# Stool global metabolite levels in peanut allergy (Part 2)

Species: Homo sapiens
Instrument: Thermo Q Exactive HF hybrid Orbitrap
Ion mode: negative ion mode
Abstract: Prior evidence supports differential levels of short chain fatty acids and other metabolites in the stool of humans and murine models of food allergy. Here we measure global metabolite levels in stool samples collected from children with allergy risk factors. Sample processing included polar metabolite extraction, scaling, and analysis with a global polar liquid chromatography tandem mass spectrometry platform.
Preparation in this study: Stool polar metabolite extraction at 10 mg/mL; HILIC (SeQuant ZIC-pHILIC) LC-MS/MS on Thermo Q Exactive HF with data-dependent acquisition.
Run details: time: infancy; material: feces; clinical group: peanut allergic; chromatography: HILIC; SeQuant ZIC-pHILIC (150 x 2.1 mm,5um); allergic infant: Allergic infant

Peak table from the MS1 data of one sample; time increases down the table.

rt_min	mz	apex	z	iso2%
11.88	253.056	2.1e5	-	-
11.88	143.107	1.8e5	-	-
11.88	483.183	1.8e5	-	-
11.88	98.024	1.3e5	-	-
11.88	357.119	1.1e5	-	-
11.88	181.014	9.8e4	-	-
11.88	89.038	9.0e4	-	-
11.88	304.067	8.3e4	-	-
11.88	245.078	8.2e4	-	-
11.88	129.055	8.0e4	-	-
11.88	174.081	7.8e4	-	-
11.91	388.146	1.8e5	-	-
11.91	114.055	1.4e5	-	-
11.91	324.075	1.2e5	-	-
11.91	91.039	7.8e4	-	-
11.91	125.024	7.8e4	-	-
11.91	117.055	7.4e4	-	-
11.93	267.072	2.9e5	-	-
11.93	316.163	2.6e5	-	-
11.93	210.040	1.9e5	-	-
11.93	101.060	1.8e5	-	-
11.93	116.093	1.8e5	-	-
11.93	116.048	1.7e5	-	-
11.93	102.036	1.4e5	-	-
11.93	142.497	8.0e4	-	-
11.96	87.008	3.2e5	-	-
11.96	265.057	1.2e5	-	-
11.96	344.110	1.1e5	-	-
11.96	95.979	9.4e4	-	-
11.96	160.061	8.0e4	-	-
11.96	189.040	6.9e4	-	-
11.96	408.104	6.9e4	-	-
11.96	223.045	6.6e4	-	-
11.96	75.008	6.5e4	-	-
11.96	207.104	6.1e4	-	-
11.96	243.028	5.7e4	-	-
11.98	432.174	3.1e5	1	-
11.98	336.130	2.1e5	-	-
11.98	129.019	1.7e5	-	-
11.98	251.003	1.5e5	-	-
